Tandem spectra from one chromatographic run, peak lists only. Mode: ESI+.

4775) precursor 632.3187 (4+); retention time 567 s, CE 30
msms <- data.frame(MZ = c(251.1050, 287.1509, 627.8072, 636.3051, 636.8094, 641.7916, 665.3356, 666.3470, 680.6862, 681.0223, 681.3563, 692.8505, 717.3737, 726.3707, 726.7022, 765.3984, 1021.0129, 1114.5787),
  int = c(339, 271, 361, 422, 522, 439, 1000, 445, 500, 647, 325, 270, 299, 423, 396, 304, 336, 293))

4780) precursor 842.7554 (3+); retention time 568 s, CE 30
msms <- data.frame(MZ = c(627.8078, 628.2943, 636.3084, 636.8104, 641.8064, 665.3372, 666.3449, 756.4238, 885.4494, 908.4568, 956.5053, 1027.5453, 1028.5364, 1114.5566, 1115.5800, 1116.5608, 1227.6611, 1228.6437),
  int = c(381, 245, 496, 385, 203, 502, 214, 255, 160, 229, 271, 287, 151, 1000, 554, 213, 358, 262))

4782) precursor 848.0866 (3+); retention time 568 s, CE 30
msms <- data.frame(MZ = c(287.1508, 627.8085, 628.3026, 636.3083, 636.8112, 665.3356, 908.4809, 909.4957, 972.5023, 979.5344, 1043.5364, 1066.5753, 1067.5687, 1130.5745, 1131.5721, 1179.6329, 1180.6343, 1243.6489),
  int = c(272, 483, 290, 794, 410, 658, 474, 286, 296, 363, 237, 1000, 427, 688, 383, 354, 241, 241))

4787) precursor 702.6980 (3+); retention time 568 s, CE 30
msms <- data.frame(MZ = c(166.0856, 201.0879, 237.1242, 242.1481, 272.0884, 290.0992, 357.1743, 385.1374, 403.1396, 787.4172, 864.4636, 993.5172, 997.0297, 997.5352, 1106.5914, 1235.6578, 1363.7208, 1364.7197),
  int = c(1000, 307, 239, 205, 468, 509, 213, 288, 309, 247, 242, 218, 292, 216, 228, 294, 333, 271))

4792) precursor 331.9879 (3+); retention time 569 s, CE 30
msms <- data.frame(MZ = c(84.0812, 98.9845, 140.1440, 141.1471, 169.0870, 253.1296, 315.2912, 371.8506, 372.3470, 427.9151, 428.4117, 464.4171, 603.5504, 604.5615, 715.6734, 716.6897, 741.6935, 742.6942),
  int = c(31, 91, 1000, 83, 28, 115, 29, 125, 56, 130, 75, 43, 189, 76, 196, 97, 36, 45))

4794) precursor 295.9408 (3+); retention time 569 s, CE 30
msms <- data.frame(MZ = c(117.0917, 140.1438, 141.1469, 218.8674, 236.8776, 250.8941, 254.8882, 268.9029, 281.9118, 364.8379, 445.3743, 463.3842, 477.4077, 478.4040, 557.5053, 575.5087, 589.5220, 590.5278),
  int = c(34, 1000, 85, 43, 141, 85, 105, 129, 61, 62, 53, 54, 83, 35, 49, 44, 141, 37))

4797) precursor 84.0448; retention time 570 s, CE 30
msms <- data.frame(MZ = c(53.0032, 55.0552, 56.0503, 71.9530, 84.0454),
  int = c(6, 186, 191, 6, 1000))

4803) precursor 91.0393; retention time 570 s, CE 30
msms <- data.frame(MZ = c(58.0340, 59.0308, 65.0395, 70.0662, 70.9636, 72.0817, 73.0460, 77.0414),
  int = c(46, 382, 38, 51, 69, 1000, 253, 178))

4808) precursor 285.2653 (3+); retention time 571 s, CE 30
msms <- data.frame(MZ = c(69.8105, 84.0812, 97.7282, 123.0816, 140.1440, 141.1470, 209.1174, 289.2110, 306.2410, 357.8294, 358.3364, 445.3743, 463.3848, 557.5053, 575.5126, 576.5183, 601.5266, 602.5353),
  int = c(94, 30, 25, 41, 1000, 70, 24, 22, 49, 80, 33, 67, 104, 61, 107, 55, 37, 40))

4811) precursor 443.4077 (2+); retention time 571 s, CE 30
msms <- data.frame(MZ = c(84.0812, 86.0971, 140.1440, 141.1474, 152.0572, 443.4107, 463.3842, 575.5087, 584.5112, 585.5105, 602.5262, 603.5185, 696.6336, 697.6404, 714.6396, 715.6530, 728.6631, 746.6810),
  int = c(22, 53, 1000, 86, 29, 37, 28, 30, 67, 21, 83, 27, 72, 34, 133, 59, 24, 61))

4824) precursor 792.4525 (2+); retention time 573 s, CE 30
msms <- data.frame(MZ = c(143.1174, 171.1132, 203.1395, 212.1026, 230.1147, 313.1516, 523.3069, 594.3984, 637.8657, 646.8723, 647.3673, 695.4087, 723.4491, 794.4879, 893.5475, 894.5424, 980.5776, 1081.6371),
  int = c(444, 281, 326, 602, 336, 426, 274, 317, 238, 555, 411, 249, 304, 732, 1000, 333, 441, 261))

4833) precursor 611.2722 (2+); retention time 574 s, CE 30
msms <- data.frame(MZ = c(86.0970, 110.0718, 143.1173, 171.1132, 228.1345, 241.0761, 253.0915, 299.1738, 313.2254, 356.1023, 427.1368, 505.2065, 558.1827, 608.2188, 629.2192, 679.2490, 810.2937, 881.3282),
  int = c(1000, 154, 163, 254, 482, 88, 141, 107, 124, 95, 93, 152, 65, 84, 78, 76, 73, 88))

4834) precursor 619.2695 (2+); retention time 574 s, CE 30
msms <- data.frame(MZ = c(86.0969, 110.0716, 120.0810, 143.1174, 171.1133, 228.1341, 241.0765, 253.0913, 299.1720, 313.2257, 356.1016, 505.2057, 608.2146, 679.2454, 762.2904, 833.3257, 897.3235, 1060.4344),
  int = c(1000, 80, 54, 149, 198, 365, 48, 73, 71, 87, 46, 144, 60, 59, 48, 76, 59, 79))

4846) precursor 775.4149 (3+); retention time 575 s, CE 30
msms <- data.frame(MZ = c(225.1223, 242.1876, 243.1343, 859.4216, 860.4248, 864.4397, 864.9186, 865.4332, 920.9664, 921.4728, 921.9780, 985.0172, 985.5139, 986.0117, 1041.5554, 1042.0625, 1042.5720, 1110.6136),
  int = c(991, 254, 627, 806, 301, 590, 483, 269, 880, 801, 400, 842, 1000, 507, 539, 652, 326, 239))

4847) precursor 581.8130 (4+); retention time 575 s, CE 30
msms <- data.frame(MZ = c(225.1219, 243.1343, 247.1269, 415.2090, 585.3088, 627.3444, 627.6735, 628.0132, 679.0408, 687.7157, 698.8652, 727.3774, 784.4091, 789.4128, 819.4416, 839.9532, 847.9523, 853.4591),
  int = c(626, 416, 208, 204, 220, 735, 1000, 480, 333, 259, 347, 203, 212, 203, 207, 255, 231, 228))

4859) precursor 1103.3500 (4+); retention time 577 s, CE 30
msms <- data.frame(MZ = c(993.5807, 1127.6628, 1219.1871, 1219.7039, 1220.1858, 1220.6726, 1317.2772, 1317.7672, 1318.2594, 1318.7487, 1361.7617, 1436.7914, 1437.3075, 1437.8210, 1534.8807, 1535.3942, 1535.8507, 1536.3646),
  int = c(124, 144, 739, 1000, 654, 355, 318, 449, 316, 137, 144, 185, 350, 263, 132, 218, 194, 126))

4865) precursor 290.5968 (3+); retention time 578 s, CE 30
msms <- data.frame(MZ = c(123.0803, 140.1439, 141.1471, 167.1068, 169.0870, 171.1005, 227.1279, 255.1237, 309.7630, 340.2463, 365.8242, 478.3941, 479.3784, 480.3851, 591.5093, 592.5062, 617.5244, 618.5153),
  int = c(31, 1000, 93, 29, 96, 44, 58, 33, 42, 33, 73, 40, 182, 51, 157, 67, 32, 48))

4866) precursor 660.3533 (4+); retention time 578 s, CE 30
msms <- data.frame(MZ = c(185.1650, 186.1672, 200.1038, 213.1594, 271.1756, 309.1279, 622.5763, 718.3820, 797.9378, 798.4083, 887.8304, 907.4440, 963.4763, 963.9871, 1064.5671, 1065.0614, 1424.7783, 1881.4974),
  int = c(1000, 137, 187, 550, 275, 139, 143, 152, 147, 177, 132, 173, 166, 177, 251, 273, 205, 134))

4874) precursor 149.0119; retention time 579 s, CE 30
msms <- data.frame(MZ = c(84.9606, 102.0572, 121.0290),
  int = c(1000, 212, 559))

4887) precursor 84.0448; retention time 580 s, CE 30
msms <- data.frame(MZ = c(55.0552, 56.0503, 56.9655, 71.9525, 84.0454),
  int = c(196, 208, 7, 9, 1000))

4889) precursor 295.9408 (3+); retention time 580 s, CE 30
msms <- data.frame(MZ = c(70.7673, 140.1438, 141.1468, 195.8765, 218.8674, 236.8778, 250.8943, 254.8869, 268.9027, 281.9118, 364.8379, 445.3743, 463.3842, 477.4033, 557.4928, 575.5087, 589.5244, 590.5278),
  int = c(61, 1000, 94, 48, 62, 183, 174, 179, 174, 47, 81, 55, 54, 115, 45, 70, 145, 63))

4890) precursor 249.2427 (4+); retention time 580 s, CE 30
msms <- data.frame(MZ = c(75.7847, 85.4139, 91.4487, 109.1014, 140.1439, 141.1454, 158.4250, 161.0967, 204.1400, 245.7218, 302.2797, 358.3438, 358.8452, 457.7409, 464.4183, 490.4364, 576.5446, 603.5607),
  int = c(40, 38, 40, 39, 1000, 68, 41, 109, 82, 58, 131, 196, 64, 40, 227, 74, 102, 80))

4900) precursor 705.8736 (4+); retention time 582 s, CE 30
msms <- data.frame(MZ = c(195.0884, 245.1856, 266.1596, 354.1403, 658.3466, 662.8556, 663.0984, 701.6772, 702.0123, 711.3484, 816.0703, 822.0732, 822.4086, 963.5046, 991.5016, 1097.5670, 1383.7098, 2298.6672),
  int = c(574, 588, 603, 920, 564, 911, 653, 594, 639, 1000, 728, 824, 683, 728, 604, 553, 562, 561))

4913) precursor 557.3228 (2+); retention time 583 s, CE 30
msms <- data.frame(MZ = c(84.0812, 86.0970, 112.6667, 169.1326, 183.1496, 197.1273, 301.6725, 302.1700, 503.2709, 574.3450, 602.3390, 603.3498, 784.4788, 785.4730, 786.4761, 812.4849, 813.4677, 822.3193),
  int = c(165, 159, 135, 688, 142, 604, 147, 396, 219, 254, 827, 180, 974, 451, 137, 1000, 381, 146))

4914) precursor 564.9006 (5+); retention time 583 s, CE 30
msms <- data.frame(MZ = c(221.6483, 236.2056, 352.5716, 467.0003, 711.0247, 788.7610, 1797.8545, 1970.9500),
  int = c(620, 538, 586, 669, 1000, 745, 839, 759))

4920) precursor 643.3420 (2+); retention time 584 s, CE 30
msms <- data.frame(MZ = c(129.1024, 130.0650, 155.0821, 159.0912, 169.1328, 170.1387, 183.1496, 197.1277, 211.1454, 216.1344, 312.1553, 316.1852, 327.2046, 397.2453, 630.3240, 861.4367, 970.4922, 1089.5507),
  int = c(136, 72, 69, 96, 1000, 51, 74, 257, 62, 148, 434, 59, 54, 53, 80, 52, 61, 111))

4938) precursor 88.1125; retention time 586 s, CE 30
msms <- data.frame(MZ = c(56.0503, 60.0818, 68.0504, 69.0707, 70.0662, 72.0452, 72.9988),
  int = c(54, 22, 25, 32, 1000, 23, 112))

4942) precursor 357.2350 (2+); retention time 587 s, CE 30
msms <- data.frame(MZ = c(73.0295, 80.0550, 86.0969, 87.0449, 89.0604, 90.0637, 102.0678, 124.0808, 131.0710, 133.0863, 134.0896, 146.0936, 155.0986, 177.1130, 199.1805, 227.1767, 245.1856, 263.0192),
  int = c(68, 159, 178, 80, 1000, 31, 204, 151, 31, 725, 32, 61, 85, 248, 155, 40, 31, 54))

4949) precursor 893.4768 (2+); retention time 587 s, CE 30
msms <- data.frame(MZ = c(185.1646, 213.1590, 216.0965, 270.1074, 389.1840, 417.1805, 502.2636, 635.3040, 1123.6439, 1124.6492, 1145.6107, 1146.6025, 1151.6703, 1152.6713, 1420.7549, 1421.7758, 1539.8010, 1540.8297),
  int = c(472, 256, 211, 486, 508, 345, 216, 221, 1000, 438, 507, 272, 563, 321, 297, 248, 318, 218))

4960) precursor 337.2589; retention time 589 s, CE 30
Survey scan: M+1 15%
msms <- data.frame(MZ = c(292.2009, 293.2032),
  int = c(1000, 94))

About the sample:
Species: Homo sapiens
MS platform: Agilent 6545 QTOF
Material: breast cancer cells
Extract: 80% methanol
Strain: MDA-MB-231
Genotype: KDM2B knockdown (shKDM2B)
Sample: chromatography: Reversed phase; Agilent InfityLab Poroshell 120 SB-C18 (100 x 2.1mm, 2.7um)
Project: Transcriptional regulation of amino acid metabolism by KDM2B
